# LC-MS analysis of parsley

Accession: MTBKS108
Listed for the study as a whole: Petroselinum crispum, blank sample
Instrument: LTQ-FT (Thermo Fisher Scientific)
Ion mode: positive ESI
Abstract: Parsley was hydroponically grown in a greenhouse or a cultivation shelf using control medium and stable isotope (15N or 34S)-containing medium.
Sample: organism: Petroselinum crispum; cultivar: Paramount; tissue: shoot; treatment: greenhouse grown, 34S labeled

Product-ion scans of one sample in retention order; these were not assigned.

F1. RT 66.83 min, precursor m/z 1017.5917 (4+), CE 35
| m/z | Rel. Int. |
| --- | --- |
| 334.7679 | 170 |
| 381.0359 | 999 |
| 440.4117 | 210 |
| 460.4160 | 397 |
| 613.6236 | 223 |
| 649.6019 | 262 |
| 713.3386 | 302 |
| 713.6309 | 172 |
| 714.0374 | 171 |
| 714.0849 | 169 |
| 849.9841 | 459 |
| 920.8138 | 529 |
| 1014.1196 | 222 |
| 1014.3831 | 201 |
| 1381.1656 | 454 |
| 1520.8987 | 174 |
| 1541.1888 | 527 |
| 1988.1644 | 397 |

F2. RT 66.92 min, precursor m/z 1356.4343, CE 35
| m/z | Rel. Int. |
| --- | --- |
| 493.7834 | 361 |
| 493.8834 | 490 |
| 561.4016 | 372 |
| 561.6571 | 509 |
| 561.7374 | 676 |
| 581.2540 | 400 |
| 613.9697 | 660 |
| 649.8267 | 430 |
| 673.7324 | 648 |
| 674.0054 | 364 |
| 690.4212 | 593 |
| 766.5065 | 360 |
| 920.8088 | 999 |
| 1023.3517 | 395 |
| 1024.9982 | 467 |
| 1035.9825 | 503 |
| 1177.7888 | 418 |
| 1350.1110 | 493 |

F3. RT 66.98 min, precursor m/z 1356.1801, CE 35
| m/z | Rel. Int. |
| --- | --- |
| 381.0312 | 551 |
| 381.0567 | 390 |
| 443.4002 | 365 |
| 525.8924 | 443 |
| 526.1759 | 615 |
| 526.2722 | 380 |
| 552.5281 | 490 |
| 649.8259 | 349 |
| 767.7917 | 355 |
| 920.7530 | 384 |
| 920.9264 | 636 |
| 1113.4458 | 538 |
| 1114.9155 | 442 |
| 1202.9226 | 470 |
| 1203.4457 | 319 |
| 1227.7223 | 999 |
| 1328.2195 | 347 |
| 1328.8059 | 465 |

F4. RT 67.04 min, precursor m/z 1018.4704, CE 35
| m/z | Rel. Int. |
| --- | --- |
| 299.1186 | 553 |
| 381.0494 | 760 |
| 385.8305 | 327 |
| 435.1473 | 570 |
| 435.2570 | 559 |
| 470.4950 | 437 |
| 581.0898 | 432 |
| 591.6081 | 358 |
| 620.8069 | 324 |
| 632.4620 | 370 |
| 638.9053 | 467 |
| 639.0461 | 427 |
| 654.7081 | 405 |
| 728.5651 | 345 |
| 768.2691 | 366 |
| 849.5688 | 358 |
| 850.0216 | 999 |
| 1010.8196 | 344 |

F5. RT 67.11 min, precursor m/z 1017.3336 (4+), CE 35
| m/z | Rel. Int. |
| --- | --- |
| 327.7235 | 368 |
| 381.0462 | 732 |
| 393.7977 | 370 |
| 665.2779 | 493 |
| 665.4939 | 411 |
| 731.3047 | 352 |
| 789.2916 | 948 |
| 833.1985 | 387 |
| 850.0207 | 891 |
| 1211.2019 | 374 |
| 1381.2233 | 788 |
| 1403.1278 | 370 |
| 1652.1528 | 362 |
| 1721.9617 | 416 |
| 1839.4349 | 622 |
| 1841.5132 | 790 |
| 1988.3464 | 999 |
| 1993.2574 | 504 |

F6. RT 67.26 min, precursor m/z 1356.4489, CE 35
| m/z | Rel. Int. |
| --- | --- |
| 365.6900 | 445 |
| 402.8340 | 288 |
| 402.9426 | 286 |
| 465.4687 | 374 |
| 480.3199 | 323 |
| 496.1019 | 319 |
| 512.4394 | 349 |
| 526.3398 | 343 |
| 558.7706 | 359 |
| 613.7353 | 400 |
| 672.9158 | 602 |
| 727.7867 | 635 |
| 750.1994 | 375 |
| 750.4203 | 337 |
| 789.2899 | 999 |
| 972.7249 | 303 |
| 973.1497 | 379 |
| 1347.2244 | 305 |

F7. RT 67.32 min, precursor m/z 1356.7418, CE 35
| m/z | Rel. Int. |
| --- | --- |
| 570.3831 | 91 |
| 1183.7181 | 173 |
| 1198.3665 | 661 |
| 1198.7025 | 999 |
| 1199.0375 | 733 |
| 1199.3711 | 387 |
| 1199.7017 | 133 |
| 1219.2201 | 125 |
| 1232.0472 | 172 |
| 1232.3715 | 226 |
| 1232.7119 | 247 |
| 1233.0472 | 101 |
| 1247.2382 | 235 |
| 1247.7454 | 607 |
| 1248.2422 | 528 |
| 1248.7345 | 282 |
| 1249.2296 | 129 |
| 1304.7604 | 97 |

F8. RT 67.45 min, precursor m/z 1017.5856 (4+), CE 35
| m/z | Rel. Int. |
| --- | --- |
| 298.6619 | 364 |
| 355.6722 | 238 |
| 381.0472 | 999 |
| 547.4363 | 240 |
| 612.8879 | 229 |
| 613.1420 | 270 |
| 711.3796 | 216 |
| 789.3012 | 518 |
| 789.6035 | 230 |
| 849.9807 | 464 |
| 900.0106 | 421 |
| 1116.5983 | 352 |
| 1284.8973 | 309 |
| 1381.2432 | 565 |
| 1818.9001 | 231 |
| 1823.6117 | 215 |
| 1985.6301 | 221 |
| 1988.0475 | 531 |

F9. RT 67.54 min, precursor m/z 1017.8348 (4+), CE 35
| m/z | Rel. Int. |
| --- | --- |
| 358.5034 | 648 |
| 362.5957 | 393 |
| 381.0426 | 999 |
| 398.7302 | 430 |
| 418.2399 | 351 |
| 613.4874 | 430 |
| 613.9062 | 340 |
| 704.5690 | 415 |
| 905.5612 | 394 |
| 906.2281 | 380 |
| 915.1833 | 494 |
| 1004.5110 | 773 |
| 1027.3169 | 366 |
| 1028.0651 | 494 |
| 1125.0923 | 361 |
| 1380.8751 | 393 |
| 1381.1975 | 989 |
| 1841.5765 | 759 |

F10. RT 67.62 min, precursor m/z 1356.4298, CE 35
| m/z | Rel. Int. |
| --- | --- |
| 381.0393 | 999 |
| 386.7078 | 263 |
| 441.8324 | 224 |
| 552.5808 | 181 |
| 690.7184 | 167 |
| 736.8295 | 185 |
| 849.9905 | 557 |
| 879.1679 | 205 |
| 880.1484 | 311 |
| 1113.0109 | 240 |
| 1210.6899 | 194 |
| 1211.4275 | 176 |
| 1227.0914 | 183 |
| 1227.7500 | 442 |

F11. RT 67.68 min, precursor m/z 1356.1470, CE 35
| m/z | Rel. Int. |
| --- | --- |
| 381.0284 | 999 |
| 423.4796 | 472 |
| 526.0689 | 374 |
| 526.3611 | 358 |
| 552.2914 | 329 |
| 552.4088 | 330 |
| 578.0117 | 316 |
| 581.8433 | 402 |
| 613.7252 | 365 |
| 649.8806 | 345 |
| 789.2593 | 917 |
| 910.0426 | 322 |
| 1004.4844 | 372 |
| 1073.8448 | 395 |
| 1193.3258 | 326 |
| 1310.0634 | 425 |
| 1310.8242 | 411 |
| 1311.1984 | 341 |

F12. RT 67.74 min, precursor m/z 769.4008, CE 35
| m/z | Rel. Int. |
| --- | --- |
| 227.2792 | 465 |
| 230.1958 | 487 |
| 234.9988 | 500 |
| 244.1892 | 538 |
| 244.2282 | 472 |
| 244.2595 | 636 |
| 256.8940 | 546 |
| 354.9396 | 482 |
| 360.7289 | 474 |
| 364.4517 | 999 |
| 364.7902 | 541 |
| 364.8501 | 491 |
| 446.8119 | 691 |
| 465.7529 | 570 |
| 484.0983 | 475 |
| 487.8170 | 574 |
| 540.9089 | 573 |
| 679.3591 | 924 |

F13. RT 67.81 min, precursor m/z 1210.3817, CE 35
| m/z | Rel. Int. |
| --- | --- |
| 381.0433 | 999 |
| 412.0441 | 293 |
| 424.8679 | 336 |
| 451.0604 | 341 |
| 476.3817 | 346 |
| 480.4239 | 321 |
| 581.3212 | 328 |
| 581.9170 | 303 |
| 633.0908 | 330 |
| 633.2025 | 337 |
| 642.7568 | 283 |
| 689.6423 | 266 |
| 755.2664 | 409 |
| 789.2836 | 654 |
| 849.8137 | 302 |
| 850.0148 | 914 |
| 1104.3301 | 275 |
| 1125.4098 | 615 |

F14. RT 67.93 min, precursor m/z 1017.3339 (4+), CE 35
| m/z | Rel. Int. |
| --- | --- |
| 381.0389 | 751 |
| 415.1338 | 292 |
| 552.4183 | 345 |
| 557.6699 | 349 |
| 846.5605 | 340 |
| 846.8477 | 285 |
| 850.0045 | 665 |
| 894.0332 | 297 |
| 906.3875 | 367 |
| 1259.2355 | 345 |
| 1268.4698 | 324 |
| 1381.2083 | 999 |
| 1760.3669 | 313 |
| 1782.7625 | 317 |
| 1841.5601 | 600 |
| 1987.6920 | 558 |
| 1991.6482 | 747 |
| 1992.6433 | 384 |

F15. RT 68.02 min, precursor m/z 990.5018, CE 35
| m/z | Rel. Int. |
| --- | --- |
| 308.2164 | 34 |
| 331.1875 | 41 |
| 381.0340 | 139 |
| 386.2619 | 31 |
| 474.4445 | 56 |
| 610.5890 | 32 |
| 680.3955 | 66 |
| 680.7531 | 35 |
| 681.3954 | 484 |
| 736.0079 | 31 |
| 827.4523 | 37 |
| 827.9164 | 36 |
| 828.2788 | 36 |
| 828.4509 | 999 |
| 843.1851 | 35 |
| 843.4422 | 82 |
| 844.5370 | 35 |
| 875.6312 | 41 |

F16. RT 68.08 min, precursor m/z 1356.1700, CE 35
| m/z | Rel. Int. |
| --- | --- |
| 381.0457 | 999 |
| 435.5009 | 216 |
| 495.1476 | 218 |
| 613.8325 | 245 |
| 650.2385 | 292 |
| 697.8846 | 216 |
| 697.9904 | 226 |
| 736.2340 | 308 |
| 763.9673 | 301 |
| 764.6108 | 235 |
| 789.2952 | 659 |
| 838.7101 | 228 |
| 920.8450 | 656 |
| 924.6624 | 225 |
| 944.1053 | 227 |
| 1198.0386 | 653 |
| 1277.0750 | 240 |
| 1354.0143 | 245 |

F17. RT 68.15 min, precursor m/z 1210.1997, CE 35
| m/z | Rel. Int. |
| --- | --- |
| 354.2447 | 480 |
| 506.1804 | 356 |
| 511.3238 | 739 |
| 526.2017 | 814 |
| 581.5120 | 561 |
| 690.4166 | 471 |
| 690.9174 | 479 |
| 694.2789 | 548 |
| 789.2831 | 803 |
| 841.8048 | 460 |
| 850.0043 | 999 |
| 1045.7222 | 399 |

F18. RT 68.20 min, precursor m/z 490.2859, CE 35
| m/z | Rel. Int. |
| --- | --- |
| 365.1993 | 999 |

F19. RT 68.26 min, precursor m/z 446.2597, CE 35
| m/z | Rel. Int. |
| --- | --- |
| 124.9738 | 47 |
| 134.8761 | 65 |
| 159.9199 | 55 |
| 175.1747 | 69 |
| 175.1965 | 59 |
| 184.1747 | 89 |
| 216.1029 | 79 |
| 230.2550 | 80 |
| 230.2697 | 51 |
| 263.2419 | 61 |
| 263.3165 | 53 |
| 320.9266 | 49 |
| 321.1733 | 999 |
| 394.6547 | 136 |
| 415.8011 | 68 |
| 415.8362 | 93 |

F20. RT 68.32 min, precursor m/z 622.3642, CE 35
| m/z | Rel. Int. |
| --- | --- |
| 191.0737 | 78 |
| 235.0999 | 90 |
| 279.1263 | 33 |
| 323.1519 | 49 |
| 455.2321 | 80 |
| 497.2783 | 999 |

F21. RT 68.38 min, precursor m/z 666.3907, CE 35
| m/z | Rel. Int. |
| --- | --- |
| 193.8077 | 24 |
| 229.8007 | 22 |
| 235.0997 | 116 |
| 279.8575 | 22 |
| 313.3727 | 30 |
| 367.1753 | 36 |
| 367.1964 | 21 |
| 381.0376 | 73 |
| 434.4310 | 25 |
| 438.5375 | 23 |
| 499.2536 | 89 |
| 526.1119 | 28 |
| 526.2980 | 26 |
| 540.8682 | 22 |
| 541.2239 | 28 |
| 541.3050 | 999 |
| 556.6571 | 38 |
| 660.2324 | 21 |

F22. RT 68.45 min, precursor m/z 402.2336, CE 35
| m/z | Rel. Int. |
| --- | --- |
| 109.9264 | 458 |
| 115.0766 | 367 |
| 115.0852 | 451 |
| 181.0285 | 379 |
| 190.9263 | 551 |
| 209.7768 | 643 |
| 230.2341 | 485 |
| 242.7342 | 536 |
| 242.7478 | 421 |
| 255.2726 | 419 |
| 288.7794 | 392 |
| 288.8081 | 445 |
| 291.6864 | 402 |
| 329.6731 | 413 |
| 363.4044 | 410 |
| 374.3480 | 392 |
| 381.0441 | 999 |
| 381.0741 | 801 |

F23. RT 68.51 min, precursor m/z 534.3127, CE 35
| m/z | Rel. Int. |
| --- | --- |
| 191.0742 | 29 |
| 279.1264 | 30 |
| 367.1789 | 83 |
| 409.2258 | 999 |

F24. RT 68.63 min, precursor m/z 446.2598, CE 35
| m/z | Rel. Int. |
| --- | --- |
| 161.1554 | 410 |
| 165.8587 | 372 |
| 195.1327 | 286 |
| 229.8170 | 394 |
| 240.0733 | 367 |
| 240.1075 | 394 |
| 251.1493 | 418 |
| 251.2394 | 431 |
| 302.3190 | 350 |
| 311.2581 | 835 |
| 322.1774 | 999 |
| 366.4093 | 284 |
| 377.2917 | 386 |
| 378.1062 | 281 |
| 381.0521 | 978 |
| 434.0876 | 287 |

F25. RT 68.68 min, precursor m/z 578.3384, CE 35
| m/z | Rel. Int. |
| --- | --- |
| 315.6562 | 96 |
| 328.9902 | 113 |
| 345.2910 | 180 |
| 369.1725 | 100 |
| 396.6894 | 118 |
| 396.8029 | 121 |
| 401.2097 | 174 |
| 453.0186 | 104 |
| 453.2526 | 999 |
| 453.3420 | 91 |
| 465.0577 | 91 |
| 465.1187 | 102 |
| 480.2563 | 92 |
| 480.3061 | 105 |
| 483.1140 | 155 |
| 483.2820 | 92 |
| 552.2954 | 94 |
| 552.4317 | 130 |

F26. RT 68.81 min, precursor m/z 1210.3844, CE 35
| m/z | Rel. Int. |
| --- | --- |
| 381.0511 | 970 |
| 409.2294 | 258 |
| 417.0396 | 402 |
| 445.0039 | 308 |
| 461.4310 | 256 |
| 560.5255 | 252 |
| 560.6907 | 298 |
| 560.9560 | 256 |
| 639.9756 | 298 |
| 653.6132 | 475 |
| 691.6654 | 428 |
| 768.5448 | 304 |
| 769.3738 | 250 |
| 778.4011 | 437 |
| 789.3040 | 526 |
| 850.0156 | 999 |
| 877.4417 | 314 |
| 1004.5527 | 481 |

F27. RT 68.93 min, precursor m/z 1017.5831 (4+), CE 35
| m/z | Rel. Int. |
| --- | --- |
| 381.0366 | 411 |
| 394.6452 | 195 |
| 406.3148 | 233 |
| 464.3229 | 265 |
| 526.1451 | 318 |
| 668.9100 | 177 |
| 729.2178 | 189 |
| 736.8700 | 183 |
| 833.3766 | 204 |
| 1002.9979 | 216 |
| 1427.3618 | 261 |
| 1632.5668 | 197 |
| 1682.1775 | 360 |
| 1690.1051 | 176 |
| 1821.9851 | 211 |
| 1841.6005 | 999 |
| 1950.7574 | 173 |
| 1988.4705 | 339 |

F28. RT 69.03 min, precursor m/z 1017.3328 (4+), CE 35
| m/z | Rel. Int. |
| --- | --- |
| 290.2622 | 546 |
| 290.5388 | 436 |
| 295.6287 | 403 |
| 378.7912 | 366 |
| 461.2710 | 324 |
| 789.2750 | 812 |
| 830.7716 | 317 |
| 849.7367 | 328 |
| 849.9965 | 504 |
| 912.5483 | 287 |
| 913.9239 | 367 |
| 976.9657 | 317 |
| 1240.6317 | 309 |
| 1440.0514 | 372 |
| 1838.7682 | 363 |
| 1841.6366 | 390 |
| 1986.9349 | 331 |
| 1988.2548 | 999 |

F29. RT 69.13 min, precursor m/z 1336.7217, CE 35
| m/z | Rel. Int. |
| --- | --- |
| 381.0409 | 999 |
| 381.1220 | 218 |
| 386.9011 | 436 |
| 391.3741 | 254 |
| 425.0104 | 277 |
| 555.5806 | 200 |
| 555.7001 | 249 |
| 555.7745 | 220 |
| 559.7277 | 222 |
| 603.0217 | 199 |
| 679.2188 | 250 |
| 849.7140 | 231 |
| 850.0019 | 715 |
| 1310.8831 | 244 |

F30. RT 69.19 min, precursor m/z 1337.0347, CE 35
| m/z | Rel. Int. |
| --- | --- |
| 381.0520 | 668 |
| 392.4652 | 460 |
| 433.3040 | 320 |
| 464.1709 | 443 |
| 510.7225 | 312 |
| 543.2979 | 310 |
| 581.3922 | 320 |
| 736.7059 | 318 |
| 747.6460 | 316 |
| 850.0135 | 999 |
| 1003.3452 | 467 |
| 1004.4971 | 601 |
| 1060.9469 | 340 |
| 1140.8221 | 380 |
| 1229.7651 | 445 |
| 1263.8689 | 344 |
| 1277.8572 | 450 |
| 1278.1927 | 336 |
